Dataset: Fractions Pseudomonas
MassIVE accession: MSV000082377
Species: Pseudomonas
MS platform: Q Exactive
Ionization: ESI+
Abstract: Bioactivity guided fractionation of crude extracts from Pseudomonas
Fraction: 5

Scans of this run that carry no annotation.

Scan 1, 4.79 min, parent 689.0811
689.0771 : 0.06
400.9689 : 0.08
383.0309 : 0.88
367.0359 : 1.00
365.0205 : 0.76
349.0255 : 0.52
337.0254 : 0.06
325.0672 : 0.50
321.0284 : 0.27
319.0331 : 0.47
303.0174 : 0.26
293.0521 : 0.10
289.0588 : 0.05
190.0320 : 0.09
178.0324 : 0.03
172.0426 : 0.08
168.0090 : 0.03
128.0529 : 0.10

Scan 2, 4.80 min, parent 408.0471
408.0472 : 0.13
222.0220 : 1.00
176.0165 : 0.10

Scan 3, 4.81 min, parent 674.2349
412.0781 : 0.33
349.0265 : 0.03
245.1534 : 0.33
227.1433 : 0.27
209.1328 : 0.25
205.0425 : 0.07
145.1014 : 0.04
143.0855 : 1.00

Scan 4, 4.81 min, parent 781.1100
574.0688 : 0.30
457.0466 : 0.20
439.0380 : 0.05
423.0575 : 0.08
367.0826 : 0.03
367.0365 : 1.00
349.0256 : 0.60
325.0699 : 0.03
321.0271 : 0.05

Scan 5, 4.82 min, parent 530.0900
428.9937 : 0.05
325.0669 : 0.81
224.0194 : 0.10
222.0039 : 0.07
220.0663 : 1.00
208.0428 : 0.28
206.0270 : 0.90
205.0435 : 0.07
192.0480 : 0.29
190.0318 : 0.64
178.0327 : 0.17
146.0268 : 0.21
102.0383 : 0.06

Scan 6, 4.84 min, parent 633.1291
428.0950 : 0.05
426.0938 : 1.00
408.0841 : 0.07
350.0945 : 0.06
219.0587 : 0.26
208.0426 : 0.14
190.0319 : 0.03
178.0320 : 0.04
137.0053 : 0.03
120.0443 : 0.03

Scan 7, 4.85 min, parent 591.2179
458.1988 : 0.52
386.2003 : 0.13
385.1925 : 0.08
384.1828 : 0.10
354.1499 : 0.08
295.1356 : 0.05
284.1442 : 0.05
283.1359 : 0.15
279.1404 : 0.04
263.1642 : 0.08
208.0424 : 0.08
206.0270 : 1.00
195.0476 : 0.07
178.0323 : 0.12
136.0426 : 0.14
134.0269 : 0.39
88.0393 : 0.07
88.0217 : 0.04

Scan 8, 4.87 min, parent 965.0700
520.9872 : 0.18
520.9135 : 0.03
488.9628 : 0.72
467.0718 : 0.15
435.0429 : 0.04
277.9580 : 0.03
230.0243 : 0.08
228.0091 : 1.00

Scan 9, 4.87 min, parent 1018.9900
520.9874 : 0.13
488.9632 : 0.51
228.0090 : 1.00

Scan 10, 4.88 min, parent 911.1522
467.0703 : 0.44
435.0442 : 0.24
230.0246 : 0.23
228.0090 : 1.00

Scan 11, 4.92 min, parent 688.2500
444.1025 : 0.04
426.0942 : 0.82
245.1535 : 0.21
227.1428 : 0.25
219.0587 : 0.18
209.1323 : 0.22
183.1167 : 0.04
145.1010 : 0.04
143.0853 : 1.00
131.0852 : 0.05

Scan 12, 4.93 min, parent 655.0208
655.0204 : 1.00
596.2492 : 0.03
463.0475 : 0.96
448.0330 : 0.04
447.9810 : 0.15
446.9781 : 0.05
420.9742 : 0.09
391.6551 : 0.03
378.9866 : 0.40
328.9860 : 0.03
277.9390 : 0.06
217.0437 : 0.10
206.0920 : 0.05
206.0272 : 0.05
126.8655 : 0.03

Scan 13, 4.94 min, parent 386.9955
386.9947 : 0.73
343.0048 : 1.00
327.0276 : 0.37
324.9948 : 0.15
317.9350 : 0.13
313.9781 : 0.18
311.9621 : 0.06
309.0168 : 0.04
303.9572 : 0.93
301.9405 : 0.21
301.0132 : 0.04
298.9963 : 0.21
287.9810 : 0.20
285.9661 : 0.03
217.9937 : 0.05

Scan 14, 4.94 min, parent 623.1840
623.1851 : 0.15
347.0494 : 1.00
303.0592 : 0.05
299.1249 : 0.25
269.0723 : 0.05
246.0016 : 0.34
243.0570 : 0.04
190.0321 : 0.04
94.0652 : 0.04

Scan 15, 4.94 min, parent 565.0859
565.0854 : 0.05
466.0709 : 0.26
345.0185 : 0.08
303.9913 : 0.20
289.0459 : 0.16
288.0381 : 1.00
100.0215 : 0.20

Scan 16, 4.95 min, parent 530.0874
530.0917 : 0.06
395.0528 : 0.03
379.0551 : 0.03
325.0672 : 0.89
279.0619 : 0.03
224.0197 : 0.25
222.0040 : 0.14
220.0665 : 1.00
219.0585 : 0.07
206.0270 : 0.78
205.0426 : 0.12
192.0477 : 0.21
191.0406 : 0.04
190.0320 : 0.72
178.0318 : 0.07
146.0269 : 0.33
134.0270 : 0.06

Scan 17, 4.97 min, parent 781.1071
574.0717 : 0.28
556.0577 : 0.04
457.0443 : 0.10
441.0526 : 0.03
423.0579 : 0.12
370.0315 : 0.05
367.0365 : 1.00
349.0252 : 0.56
321.0287 : 0.04
289.0577 : 0.03

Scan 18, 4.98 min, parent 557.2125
511.2277 : 0.16
378.1713 : 0.04
281.0777 : 0.62
279.0630 : 0.42
247.0901 : 0.12
233.0769 : 0.07
221.0750 : 0.09
201.1024 : 0.37
190.0321 : 0.17
188.0943 : 0.53
187.0864 : 0.05
180.0477 : 0.11
178.0320 : 0.04
175.0866 : 0.10
173.0712 : 0.10
162.0406 : 0.16
102.0374 : 0.14
100.0215 : 1.00

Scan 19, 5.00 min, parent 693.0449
693.0442 : 0.39
548.0244 : 0.12
522.0082 : 0.09
488.0214 : 0.35
444.0309 : 0.11
404.9847 : 0.13
402.0392 : 0.06
386.9704 : 0.08
368.9836 : 0.07
343.0049 : 0.32
340.9885 : 0.12
301.0113 : 0.07
279.0617 : 0.11
180.0476 : 0.09
146.0270 : 0.73
128.0528 : 0.34
100.0215 : 1.00
94.0652 : 0.10

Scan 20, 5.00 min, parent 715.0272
715.0256 : 0.12
570.0052 : 0.04
424.9546 : 0.03
408.9763 : 0.41
382.9973 : 0.03
364.9874 : 0.13
329.0386 : 1.00
325.9389 : 0.03
301.0411 : 0.04
168.0090 : 0.72

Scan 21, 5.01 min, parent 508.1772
335.8561 : 0.06
307.1558 : 0.06
301.1406 : 0.23
285.1461 : 1.00
267.1357 : 0.60
246.0200 : 0.31
243.0994 : 0.06
228.0078 : 0.11
102.9973 : 0.07
91.9084 : 0.07

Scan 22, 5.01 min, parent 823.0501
439.0239 : 0.40
385.0353 : 0.08
319.9865 : 1.00
291.9913 : 0.23
285.9995 : 0.06
259.0123 : 0.06
249.9990 : 0.82
246.0041 : 0.03
234.0041 : 0.03
220.0432 : 0.13
219.0349 : 0.14
206.0272 : 0.08
172.9548 : 0.12
137.0055 : 0.11
136.0426 : 0.38
130.9618 : 0.11
120.0444 : 0.26
102.9670 : 0.04

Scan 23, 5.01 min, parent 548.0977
309.0896 : 0.49
208.0427 : 0.29
206.0267 : 0.09
189.0691 : 1.00
178.0322 : 0.04
176.0706 : 0.27
174.0548 : 0.09
172.0425 : 0.09
146.0597 : 0.05
146.0269 : 0.61
144.0476 : 0.04
134.0269 : 0.11
128.0530 : 0.08
121.0285 : 0.11

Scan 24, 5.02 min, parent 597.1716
325.0672 : 1.00
275.0308 : 0.07
213.0903 : 0.19
206.0293 : 0.03
197.0596 : 0.06
195.0809 : 0.10
190.0320 : 0.21
185.0964 : 0.08
172.0426 : 0.36
171.0803 : 0.09
167.0854 : 0.28
153.0699 : 0.41
146.0270 : 0.14
129.0697 : 0.03
128.0528 : 0.38

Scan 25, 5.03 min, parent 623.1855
623.1852 : 0.12
347.0496 : 1.00
303.0590 : 0.06
299.1250 : 0.18
269.0724 : 0.04
255.0990 : 0.04
246.0015 : 0.32
190.0324 : 0.03
94.0650 : 0.03

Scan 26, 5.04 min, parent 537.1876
537.1860 : 0.05
491.1998 : 0.31
281.0772 : 0.05
235.0900 : 0.12
202.1095 : 0.03
201.1020 : 0.75
197.0963 : 0.04
193.1011 : 0.11
188.0943 : 1.00
187.0862 : 0.10
173.0708 : 0.15
169.1013 : 0.03
155.0851 : 0.04
153.0698 : 0.04

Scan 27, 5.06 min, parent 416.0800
416.0808 : 0.25
210.0365 : 0.03
209.0458 : 0.94
208.0426 : 1.00
179.0353 : 0.08
178.0321 : 0.10
138.0090 : 0.15
137.0055 : 0.31
121.0477 : 0.05
120.0444 : 0.11

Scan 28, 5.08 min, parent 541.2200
495.2308 : 0.28
361.2191 : 0.03
299.1242 : 0.34
283.0551 : 0.03
279.0613 : 0.07
247.0901 : 0.16
202.1074 : 0.04
201.1021 : 0.82
189.0974 : 0.06
188.0943 : 1.00
187.0860 : 0.15
173.0707 : 0.14
100.0216 : 0.05

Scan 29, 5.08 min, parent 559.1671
559.1703 : 0.14
313.0864 : 0.67
279.0620 : 0.06
269.0970 : 0.14
269.0707 : 0.03
247.0899 : 1.00
235.0847 : 0.04
223.0843 : 0.28
213.1024 : 0.05
201.1020 : 0.44
200.0944 : 0.25
172.0759 : 0.05
100.0213 : 0.05

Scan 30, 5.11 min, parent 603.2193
325.0671 : 1.00
197.1322 : 0.05
190.0319 : 0.15
181.1010 : 0.11
172.0426 : 0.29
171.1167 : 0.06
146.0269 : 0.10
128.0527 : 0.32
105.0698 : 0.04

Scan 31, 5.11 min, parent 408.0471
408.0468 : 0.13
222.0220 : 1.00
176.0163 : 0.11

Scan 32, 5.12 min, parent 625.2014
625.1999 : 0.12
347.0493 : 1.00
303.0591 : 0.06
301.1402 : 0.09
269.0718 : 0.05
246.0015 : 0.27

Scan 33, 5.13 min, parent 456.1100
424.0779 : 0.19
406.0677 : 0.06
395.0521 : 0.09
367.0559 : 0.06
219.0588 : 0.08
218.0509 : 0.27
217.0431 : 1.00
208.0427 : 0.03
205.0427 : 0.03
190.0322 : 0.09
185.0710 : 0.05
178.0321 : 0.04

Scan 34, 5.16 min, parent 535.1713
489.1839 : 0.16
279.0616 : 1.00
247.0897 : 0.15
233.0735 : 0.04
201.1020 : 0.54
188.0942 : 0.95
187.0864 : 0.19
173.0708 : 0.15
100.0215 : 0.10

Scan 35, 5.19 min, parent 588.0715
588.0707 : 0.11
383.0521 : 0.03
381.0360 : 0.15
327.0795 : 0.19
309.0685 : 0.20
294.0992 : 0.04
282.0579 : 0.26
281.0919 : 0.16
266.1048 : 0.05
265.0969 : 0.04
263.0811 : 0.04
261.9988 : 0.11
234.0041 : 1.00
208.0426 : 0.24
190.0320 : 0.10
163.0211 : 0.09
137.0054 : 0.10
114.9669 : 0.04

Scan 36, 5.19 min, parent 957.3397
490.1676 : 0.15
283.1301 : 1.00
265.1192 : 0.25
248.0347 : 0.08
230.0245 : 0.30

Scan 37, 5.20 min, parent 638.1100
413.0616 : 0.26
395.0509 : 0.05
367.0565 : 0.08
208.0426 : 1.00
206.0269 : 0.28
190.0319 : 0.07
178.0319 : 0.03
137.0054 : 0.23
121.0285 : 0.10

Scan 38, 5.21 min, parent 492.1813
492.1807 : 0.04
285.1457 : 1.00
267.1353 : 0.64
248.0336 : 0.06
230.0245 : 0.51
208.0430 : 0.07

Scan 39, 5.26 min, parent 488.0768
279.0616 : 0.28
219.0590 : 0.07
210.0219 : 0.14
208.0426 : 0.07
190.0320 : 0.03
180.0476 : 0.11
102.0173 : 0.05
100.0215 : 1.00

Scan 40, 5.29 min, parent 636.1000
413.0630 : 0.30
395.0530 : 0.05
367.0583 : 0.04
349.1621 : 0.03
224.0375 : 0.07
209.0458 : 0.06
208.0427 : 1.00
207.0288 : 0.03
206.0450 : 0.08
206.0280 : 0.32
205.0431 : 0.06
190.0324 : 0.05
137.0054 : 0.24

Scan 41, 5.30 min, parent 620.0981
382.0440 : 1.00
381.0362 : 0.77
261.9988 : 0.10
235.0120 : 0.23
234.0041 : 0.32
230.0271 : 0.11
229.0192 : 0.03
222.0584 : 0.11
208.0427 : 0.60
202.0320 : 0.07
191.0397 : 0.10
190.0322 : 0.03
137.0055 : 0.23
120.0444 : 0.04
115.9749 : 0.04

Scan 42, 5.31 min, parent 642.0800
419.0630 : 0.03
418.0618 : 0.13
405.0330 : 0.04
404.0273 : 0.20
403.0179 : 1.00
381.0405 : 0.04
301.1091 : 0.03
298.0213 : 0.03
266.0429 : 0.12
265.0403 : 0.14
231.0276 : 0.13
230.0247 : 0.51
229.0168 : 0.05
228.0281 : 0.06
228.0079 : 0.05
227.0244 : 0.27

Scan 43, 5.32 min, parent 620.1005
602.1040 : 0.07
395.0717 : 0.18
394.0679 : 0.08
382.0438 : 1.00
381.0360 : 0.80
261.9985 : 0.10
235.0119 : 0.25
234.0040 : 0.35
230.0270 : 0.12
222.0583 : 0.11
217.0432 : 0.05
208.0426 : 0.69
205.0430 : 0.08
202.0319 : 0.07
191.0389 : 0.24
190.0319 : 0.25
137.0054 : 0.27
115.9748 : 0.05

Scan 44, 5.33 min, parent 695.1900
435.0441 : 0.18
230.0246 : 0.23
228.0090 : 1.00

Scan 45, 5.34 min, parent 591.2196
309.0898 : 0.32
208.0426 : 0.32
206.0268 : 0.04
189.0691 : 1.00
176.0705 : 0.27
174.0550 : 0.13
172.0427 : 0.12
146.0594 : 0.06
146.0270 : 0.73
144.0477 : 0.05
134.0269 : 0.12
128.0527 : 0.04
121.0284 : 0.10
119.0491 : 0.03
117.0480 : 0.04

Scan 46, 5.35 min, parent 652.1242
413.0624 : 0.25
395.0519 : 0.06
367.0571 : 0.12
222.0584 : 0.28
208.0427 : 1.00
206.0271 : 0.29
190.0320 : 0.04
178.0320 : 0.04
137.0055 : 0.22
120.0443 : 0.05

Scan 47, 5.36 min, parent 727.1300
678.5843 : 0.05
613.0575 : 0.05
538.4934 : 0.07
522.0424 : 0.10
484.3454 : 0.06
466.9823 : 1.00
465.9728 : 0.20
464.9871 : 0.10
448.9716 : 0.20
419.9695 : 0.27
294.9360 : 0.06
279.9731 : 0.11
278.9632 : 0.06
277.9560 : 0.60
208.0430 : 0.06
206.0267 : 0.40

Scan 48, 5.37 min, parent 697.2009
437.0592 : 0.04
435.0435 : 0.18
311.0284 : 0.10
289.0463 : 0.04
285.1458 : 0.03
230.0247 : 0.35
228.0091 : 1.00

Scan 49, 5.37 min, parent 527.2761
285.1459 : 1.00
283.1292 : 0.19
267.1353 : 0.54
265.1190 : 0.14
230.0247 : 0.04
143.0854 : 0.07
100.0212 : 0.07

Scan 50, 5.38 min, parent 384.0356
384.0357 : 1.00
264.9975 : 0.15
263.9939 : 0.09
237.0029 : 0.59
235.9993 : 0.42
235.0071 : 0.05
234.0039 : 0.02
116.9626 : 0.08

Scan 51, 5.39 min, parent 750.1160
325.0673 : 1.00
222.0220 : 0.14
221.0379 : 0.04
206.0275 : 0.13
190.0320 : 0.14
172.0427 : 0.25
146.0270 : 0.09
128.0527 : 0.28

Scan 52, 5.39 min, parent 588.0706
588.0708 : 0.05
382.0439 : 1.00
381.0360 : 0.83
261.9987 : 0.15
235.0118 : 0.28
234.0041 : 0.39
232.9965 : 0.03
230.0269 : 0.14
229.0191 : 0.04
208.0426 : 0.55
202.0323 : 0.09
191.0398 : 0.12
137.0056 : 0.28
120.0443 : 0.06
115.9751 : 0.06

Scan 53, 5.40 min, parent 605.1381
426.0970 : 0.10
383.0879 : 0.14
351.0827 : 0.06
279.0620 : 0.06
221.0744 : 0.61
219.0581 : 0.08
206.0629 : 0.06
206.0298 : 0.06
204.0482 : 0.18
190.0322 : 0.19
187.0863 : 0.05
178.0323 : 0.09
175.0865 : 0.25
172.0427 : 0.38
162.0405 : 0.05
160.0756 : 0.77
146.0270 : 1.00
100.0215 : 0.27

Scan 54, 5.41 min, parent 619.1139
601.1032 : 0.15
395.0542 : 0.13
394.0676 : 0.65
383.0464 : 0.11
382.0406 : 0.18
381.0362 : 0.07
367.0569 : 0.15
259.0118 : 0.09
243.0585 : 0.10
235.0103 : 0.07
217.0431 : 0.23
208.0426 : 0.46
206.0270 : 0.08
205.0429 : 0.33
191.0398 : 0.38
190.0320 : 1.00
178.0320 : 0.08
137.0055 : 0.46

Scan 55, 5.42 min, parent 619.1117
601.1032 : 0.18
395.0542 : 0.16
394.0678 : 0.76
383.0474 : 0.23
382.0409 : 0.36
381.0359 : 0.14
367.0567 : 0.17
243.0585 : 0.11
235.0100 : 0.11
234.0040 : 0.10
217.0432 : 0.23
208.0427 : 0.54
206.0271 : 0.10
205.0431 : 0.35
191.0398 : 0.42
190.0320 : 1.00
138.0090 : 0.13
137.0056 : 0.63

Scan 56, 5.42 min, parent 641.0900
641.0965 : 0.38
623.0824 : 0.19
436.0464 : 0.05
418.0649 : 0.25
417.0577 : 0.66
416.0461 : 0.06
404.0223 : 0.13
403.0177 : 0.05
298.0210 : 0.27
265.0401 : 1.00
260.0308 : 0.15
259.0244 : 0.21
258.0195 : 0.16
230.0244 : 0.36
229.0119 : 0.26
228.0089 : 0.57
227.0250 : 0.13
208.0424 : 0.27

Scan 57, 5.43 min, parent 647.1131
408.0468 : 0.89
367.0569 : 0.09
348.0811 : 0.05
325.0671 : 0.70
279.0612 : 0.05
270.0335 : 0.31
222.0582 : 0.08
216.0354 : 0.10
208.0427 : 1.00
205.0432 : 0.08
197.1324 : 0.05
190.0319 : 0.25
178.0325 : 0.04
172.0426 : 0.20
146.0269 : 0.40
137.0054 : 0.36
128.0528 : 0.23
100.0214 : 0.30

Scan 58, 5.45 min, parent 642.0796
642.0815 : 0.04
435.0436 : 0.17
434.9556 : 0.19
381.0347 : 0.09
305.9336 : 0.08
287.9233 : 0.05
234.0038 : 0.07
230.0246 : 0.30
228.0090 : 1.00

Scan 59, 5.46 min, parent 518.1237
279.0617 : 0.38
219.0588 : 0.04
208.0427 : 0.15
190.0322 : 0.04
180.0477 : 0.09
137.0055 : 0.05
100.0215 : 1.00

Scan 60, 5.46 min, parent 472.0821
279.0616 : 0.29
252.0142 : 0.06
221.0744 : 0.34
219.0590 : 0.04
194.0269 : 0.34
190.0320 : 0.34
187.0863 : 0.03
180.0476 : 0.13
175.0865 : 0.44
100.0215 : 1.00

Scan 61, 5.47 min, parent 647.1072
409.0539 : 0.03
408.0469 : 0.82
391.0211 : 0.03
374.0590 : 0.06
367.0565 : 0.08
348.0807 : 0.09
270.0330 : 0.29
222.0581 : 0.09
216.0353 : 0.11
208.0426 : 1.00
205.0432 : 0.08
204.0118 : 0.03
190.0322 : 0.05
137.0055 : 0.42

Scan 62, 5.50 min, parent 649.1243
599.0853 : 0.06
446.0616 : 0.06
410.0628 : 0.22
395.0521 : 0.06
394.0683 : 0.16
393.0599 : 0.36
392.0513 : 0.06
291.0244 : 0.05
274.0222 : 0.13
259.0533 : 0.04
217.0430 : 0.18
208.0426 : 0.68
206.0269 : 0.48
205.0429 : 1.00
191.0400 : 0.12
190.0321 : 0.16
178.0320 : 0.12
137.0055 : 0.18

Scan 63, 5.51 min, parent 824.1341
601.1015 : 0.03
394.0677 : 1.00
367.0573 : 0.05
208.0427 : 0.20
206.0266 : 0.05
190.0320 : 0.82
137.0055 : 0.07

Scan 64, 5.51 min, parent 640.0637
640.0630 : 0.91
319.3961 : 0.06
260.2666 : 0.05
230.0242 : 0.20
228.0088 : 1.00
120.8503 : 0.05

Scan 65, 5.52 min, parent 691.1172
471.0497 : 0.05
466.0708 : 0.30
453.0387 : 0.10
289.0457 : 0.24
288.0379 : 1.00
221.0742 : 0.10
190.0318 : 0.12
175.0864 : 0.16

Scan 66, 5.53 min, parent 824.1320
601.1024 : 0.03
394.0675 : 1.00
367.0565 : 0.04
208.0424 : 0.25
206.0273 : 0.04
190.0319 : 0.90
137.0056 : 0.09

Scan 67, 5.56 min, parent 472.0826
472.0817 : 0.06
441.0388 : 0.08
293.0421 : 0.06
291.0424 : 0.10
279.0608 : 0.27
252.0130 : 0.09
250.0155 : 0.10
221.0737 : 0.29
219.0581 : 0.06
208.0425 : 0.24
194.0274 : 0.28
192.0284 : 0.05
190.0318 : 0.43
180.0472 : 0.13
175.0864 : 0.50
137.0056 : 0.10
130.9783 : 0.13
100.0215 : 1.00

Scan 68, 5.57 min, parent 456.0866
456.0876 : 0.20
424.1937 : 1.00
379.0564 : 0.04
288.1958 : 0.04
277.0451 : 0.06
272.1762 : 0.13
271.1679 : 0.04
236.0197 : 0.72
221.0739 : 0.39
220.0428 : 0.04
219.0584 : 0.09
201.0909 : 0.20
190.0321 : 0.94
175.0863 : 0.45
137.0053 : 0.15
120.0442 : 0.14
116.9827 : 0.04
100.0219 : 0.03

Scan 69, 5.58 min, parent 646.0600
475.0234 : 0.11
441.0390 : 0.12
440.0361 : 0.04
383.0529 : 0.24
367.0343 : 0.18
349.0259 : 0.08
319.9862 : 0.24
288.0143 : 1.00
264.0145 : 0.09
260.0198 : 0.30
236.0200 : 0.10
230.0258 : 0.04
228.0481 : 0.07
208.0426 : 0.14
206.0266 : 0.20
190.0320 : 0.22
154.0320 : 0.30
137.0056 : 0.13

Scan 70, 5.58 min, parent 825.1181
413.0613 : 0.26
395.0501 : 0.09
367.0566 : 0.19
208.0425 : 1.00
206.0268 : 0.30
190.0314 : 0.04
137.0054 : 0.29
128.9824 : 0.04

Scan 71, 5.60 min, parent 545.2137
499.2248 : 0.17
279.0620 : 0.28
235.0892 : 0.07
233.0741 : 0.14
201.1019 : 1.00
188.0942 : 1.00
187.0863 : 0.16
173.0704 : 0.19
100.0215 : 0.08

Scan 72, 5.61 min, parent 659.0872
476.3799 : 0.04
466.0706 : 0.19
381.0352 : 0.33
320.9914 : 0.05
289.0454 : 0.17
288.0380 : 1.00
279.0617 : 0.05
275.0297 : 0.08
248.0195 : 0.04
234.0045 : 0.18
220.0432 : 0.04
190.0320 : 0.24
166.0006 : 0.04
100.0215 : 0.44

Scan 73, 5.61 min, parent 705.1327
466.0708 : 0.39
289.0459 : 0.27
288.0379 : 1.00

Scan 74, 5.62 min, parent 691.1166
471.0484 : 0.04
466.0706 : 0.32
453.0370 : 0.09
289.0456 : 0.28
288.0380 : 1.00
248.0193 : 0.04
221.0743 : 0.08
190.0317 : 0.13
175.0864 : 0.15
